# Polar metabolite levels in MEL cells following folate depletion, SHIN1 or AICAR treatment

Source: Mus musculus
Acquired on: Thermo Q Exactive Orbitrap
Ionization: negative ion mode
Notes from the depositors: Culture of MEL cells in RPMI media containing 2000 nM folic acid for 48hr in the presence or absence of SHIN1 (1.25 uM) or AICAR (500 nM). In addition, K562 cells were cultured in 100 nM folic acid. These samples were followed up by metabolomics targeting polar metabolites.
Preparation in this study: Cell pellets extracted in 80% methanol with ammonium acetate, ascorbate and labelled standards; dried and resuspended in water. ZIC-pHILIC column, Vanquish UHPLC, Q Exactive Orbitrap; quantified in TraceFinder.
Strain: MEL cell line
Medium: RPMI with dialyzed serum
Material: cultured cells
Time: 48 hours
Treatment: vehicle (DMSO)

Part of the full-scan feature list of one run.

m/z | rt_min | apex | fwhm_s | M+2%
163.025 | 3.48 | 5.1e5 | 71 | -
365.036 | 3.48 | 4.7e5 | 24 | -
151.051 | 3.48 | 4.0e5 | 29 | -
306.088 | 3.48 | 4.0e5 | 17 | -
77.024 | 3.48 | 3.4e5 | 17 | -
201.051 | 3.48 | 9.4e4 | 21 | -
165.030 | 3.48 | 8.9e4 | 13 | -
94.030 | 3.48 | 8.8e4 | 14 | -
287.088 | 3.48 | 8.3e4 | 24 | -
311.168 | 3.48 | 7.3e4 | 17 | -
395.062 | 3.48 | 7.1e4 | 11 | -
173.056 | 3.48 | 6.4e4 | 23 | -
405.028 | 3.51 | 8.4e5 | 20 | -
408.095 | 3.51 | 7.1e5 | 20 | -
230.030 | 3.51 | 4.9e5 | 19 | -
277.073 | 3.51 | 2.5e5 | 14 | -
107.061 | 3.51 | 2.3e5 | 16 | -
203.008 | 3.51 | 2.3e5 | 20 | -
407.099 | 3.51 | 2.2e5 | 17 | -
300.072 | 3.51 | 1.9e5 | 49 | -
253.019 | 3.51 | 1.8e5 | 23 | -
254.030 | 3.51 | 1.7e5 | 23 | -
402.107 | 3.51 | 1.5e5 | 14 | -
169.025 | 3.51 | 1.4e5 | 17 | -
195.041 | 3.51 | 1.2e5 | 20 | -
491.084 | 3.51 | 1.2e5 | 19 | -
301.018 | 3.51 | 1.1e5 | 21 | -
433.110 | 3.51 | 7.1e4 | 30 | -
412.072 | 3.51 | 6.7e4 | 10 | -
361.058 | 3.53 | 1.1e5 | 19 | -
521.092 | 3.53 | 9.1e4 | 9 | -
242.078 | 3.53 | 7.6e4 | 21 | -
180.030 | 3.53 | 7.2e4 | 56 | -
165.067 | 3.53 | 6.9e4 | 49 | -
124.988 | 3.53 | 6.2e4 | 26 | -
203.095 | 3.53 | 5.9e4 | 17 | -
230.067 | 3.55 | 6.2e5 | 16 | -
373.041 | 3.55 | 4.6e5 | 19 | -
170.009 | 3.55 | 2.3e5 | 39 | -
427.069 | 3.55 | 2.1e5 | 13 | -
218.030 | 3.55 | 1.4e5 | 27 | -
437.020 | 3.55 | 1.0e5 | 27 | -
475.072 | 3.55 | 9.6e4 | 23 | -
317.041 | 3.55 | 9.3e4 | 23 | -
98.001 | 3.55 | 7.9e4 | 17 | -
252.022 | 3.55 | 7.2e4 | 14 | -
269.095 | 3.55 | 7.0e4 | 11 | -
124.004 | 3.55 | 6.9e4 | 21 | -
299.088 | 3.55 | 5.9e4 | 29 | -
133.041 | 3.58 | 8.0e5 | 16 | -
212.056 | 3.58 | 6.0e5 | 23 | -
87.045 | 3.58 | 3.6e5 | 24 | -
127.999 | 3.58 | 3.1e5 | 27 | -
502.100 | 3.58 | 2.1e5 | 11 | -
349.058 | 3.58 | 2.0e5 | 30 | -
273.072 | 3.58 | 1.7e5 | 19 | -
426.051 | 3.58 | 1.7e5 | 13 | -
122.024 | 3.58 | 1.3e5 | 17 | -
175.041 | 3.58 | 8.8e4 | 14 | -
305.068 | 3.58 | 8.3e4 | 20 | -
108.033 | 3.58 | 6.6e4 | 9 | -
96.993 | 3.58 | 6.6e4 | 13 | -
334.050 | 3.58 | 6.6e4 | 30 | -
105.046 | 3.58 | 6.4e4 | 11 | -
125.996 | 3.58 | 6.3e4 | 17 | -
147.066 | 3.58 | 6.1e4 | 17 | -
275.040 | 3.60 | 5.2e5 | 36 | -
84.009 | 3.60 | 4.2e5 | 30 | -
378.073 | 3.60 | 4.0e5 | 16 | -
430.055 | 3.60 | 3.8e5 | 19 | -
243.062 | 3.60 | 2.2e5 | 21 | -
265.035 | 3.60 | 1.6e5 | 30 | -
320.061 | 3.60 | 1.4e5 | 27 | -
337.041 | 3.60 | 1.1e5 | 19 | -
393.031 | 3.60 | 9.6e4 | 23 | -
413.057 | 3.60 | 9.1e4 | 21 | -
251.067 | 3.60 | 9.0e4 | 19 | -
315.083 | 3.60 | 7.7e4 | 61 | -
117.055 | 3.60 | 7.5e4 | 23 | -
125.900 | 3.60 | 7.5e4 | 19 | -
167.057 | 3.60 | 7.1e4 | 41 | -
221.066 | 3.60 | 7.0e4 | 29 | -
335.080 | 3.62 | 9.0e5 | 24 | -
269.030 | 3.62 | 8.9e5 | 26 | -
407.063 | 3.62 | 4.8e5 | 14 | -
179.994 | 3.62 | 4.7e5 | 17 | -
108.009 | 3.62 | 2.4e5 | 17 | -
411.041 | 3.62 | 2.2e5 | 20 | -
425.076 | 3.62 | 1.9e5 | 16 | -
436.090 | 3.62 | 1.6e5 | 14 | -
317.015 | 3.62 | 1.6e5 | 20 | -
423.041 | 3.62 | 1.2e5 | 29 | -
355.051 | 3.62 | 1.0e5 | 16 | -
428.069 | 3.62 | 9.9e4 | 19 | -
593.079 | 3.62 | 9.9e4 | 7 | -
423.059 | 3.62 | 8.8e4 | 11 | -
374.044 | 3.62 | 7.5e4 | 17 | -
317.099 | 3.62 | 7.4e4 | 21 | -
394.051 | 3.62 | 7.1e4 | 27 | -
221.154 | 3.62 | 6.5e4 | 39 | -
316.039 | 3.65 | 3.9e5 | 24 | -
217.035 | 3.65 | 1.6e5 | 33 | -
93.046 | 3.65 | 1.3e5 | 16 | -
325.020 | 3.65 | 8.3e4 | 21 | -
372.971 | 3.65 | 6.2e4 | 11 | -
90.971 | 3.65 | 6.0e4 | 37 | -
153.030 | 3.67 | 3.4e5 | 40 | -
209.061 | 3.67 | 1.6e5 | 24 | -
260.077 | 3.67 | 1.2e5 | 30 | -
406.067 | 3.67 | 1.2e5 | 14 | -
128.007 | 3.67 | 1.1e5 | 24 | -
199.989 | 3.67 | 8.6e4 | 13 | -
163.113 | 3.67 | 7.4e4 | 36 | -
413.101 | 3.67 | 7.0e4 | 9 | -
267.062 | 3.67 | 6.8e4 | 60 | -
241.035 | 3.67 | 6.5e4 | 76 | -
266.015 | 3.69 | 4.5e5 | 16 | -
333.046 | 3.69 | 3.7e5 | 31 | -
392.083 | 3.69 | 3.5e5 | 50 | -
458.078 | 3.69 | 3.3e5 | 16 | -
459.062 | 3.69 | 3.2e5 | 17 | -
203.011 | 3.69 | 2.6e5 | 17 | -
96.977 | 3.69 | 2.5e5 | 195 | -
300.020 | 3.69 | 2.0e5 | 16 | -
545.077 | 3.69 | 1.7e5 | 19 | -
115.051 | 3.69 | 1.6e5 | 16 | -
123.902 | 3.69 | 1.5e5 | 29 | -
409.062 | 3.69 | 1.1e5 | 19 | -
116.007 | 3.69 | 8.8e4 | 34 | -
307.067 | 3.69 | 6.7e4 | 54 | -
403.032 | 3.69 | 6.3e4 | 13 | -
422.075 | 3.69 | 5.9e4 | 24 | -
440.068 | 3.69 | 5.9e4 | 11 | -
197.020 | 3.72 | 3.3e5 | 33 | -
168.066 | 3.72 | 2.1e5 | 13 | -
189.040 | 3.72 | 1.7e5 | 43 | -
181.014 | 3.72 | 9.2e4 | 51 | -
112.053 | 3.72 | 8.5e4 | 13 | -
203.037 | 3.72 | 7.0e4 | 29 | -
299.040 | 3.72 | 6.1e4 | 19 | -
184.025 | 3.74 | 2.6e5 | 51 | -
344.062 | 3.74 | 1.0e5 | 69 | -
282.010 | 3.74 | 9.5e4 | 14 | -
454.083 | 3.74 | 9.2e4 | 26 | -
441.051 | 3.74 | 6.5e4 | 16 | -
205.159 | 3.74 | 5.8e4 | 37 | -
305.051 | 3.77 | 5.5e5 | 31 | -
115.076 | 3.77 | 1.4e5 | 14 | -
159.066 | 3.77 | 8.2e4 | 14 | -
126.019 | 3.79 | 5.4e5 | 39 | -
457.062 | 3.79 | 1.6e5 | 20 | -
154.062 | 3.79 | 1.3e5 | 32 | -
249.025 | 3.79 | 1.2e5 | 23 | -
389.036 | 3.79 | 1.2e5 | 16 | -
379.051 | 3.79 | 6.1e4 | 33 | -
226.047 | 3.81 | 1.9e5 | 32 | -
372.057 | 3.81 | 9.4e4 | 69 | -
229.082 | 3.81 | 6.8e4 | 29 | -
101.024 | 3.84 | 5.6e5 | 14 | -
95.980 | 3.84 | 3.4e5 | 173 | -
251.060 | 3.84 | 2.3e5 | 30 | -
184.061 | 3.84 | 2.1e5 | 17 | -
73.029 | 3.84 | 1.7e5 | 11 | -
151.999 | 3.84 | 1.6e5 | 33 | -
241.046 | 3.84 | 1.6e5 | 27 | -
133.991 | 3.84 | 1.2e5 | 17 | -
145.050 | 3.84 | 9.3e4 | 33 | -
306.054 | 3.84 | 8.0e4 | 27 | -
144.975 | 3.84 | 7.8e4 | 39 | -
127.040 | 3.84 | 7.6e4 | 59 | -
394.079 | 3.84 | 7.2e4 | 11 | -
195.030 | 3.84 | 6.2e4 | 14 | -
112.012 | 3.84 | 6.0e4 | 7 | -
289.020 | 3.86 | 6.0e5 | 23 | -
365.053 | 3.86 | 2.1e5 | 16 | -
349.041 | 3.86 | 1.0e5 | 23 | -
359.042 | 3.86 | 9.1e4 | 10 | -
370.078 | 3.86 | 8.6e4 | 30 | -
257.077 | 3.86 | 6.1e4 | 41 | -
137.035 | 3.89 | 4.2e5 | 26 | -
284.041 | 3.89 | 2.8e5 | 33 | -
211.036 | 3.89 | 2.1e5 | 20 | -
281.077 | 3.89 | 1.8e5 | 29 | -
166.051 | 3.89 | 1.2e5 | 23 | -
155.035 | 3.89 | 8.7e4 | 53 | -
116.051 | 3.89 | 7.9e4 | 50 | -
381.067 | 3.89 | 7.2e4 | 34 | -
258.920 | 3.89 | 6.0e4 | 20 | -
203.056 | 3.89 | 5.9e4 | 29 | -
193.061 | 3.91 | 4.5e5 | 19 | -
172.958 | 3.91 | 3.8e5 | 14 | -
204.051 | 3.91 | 3.6e5 | 36 | -
363.074 | 3.91 | 2.2e5 | 7 | -
237.049 | 3.91 | 1.9e5 | 14 | -
289.067 | 3.91 | 1.4e5 | 46 | -
154.947 | 3.91 | 1.0e5 | 14 | -
391.070 | 3.91 | 9.9e4 | 9 | -
288.012 | 3.91 | 8.0e4 | 13 | -
128.017 | 3.91 | 7.4e4 | 30 | -
255.014 | 3.91 | 6.5e4 | 29 | -
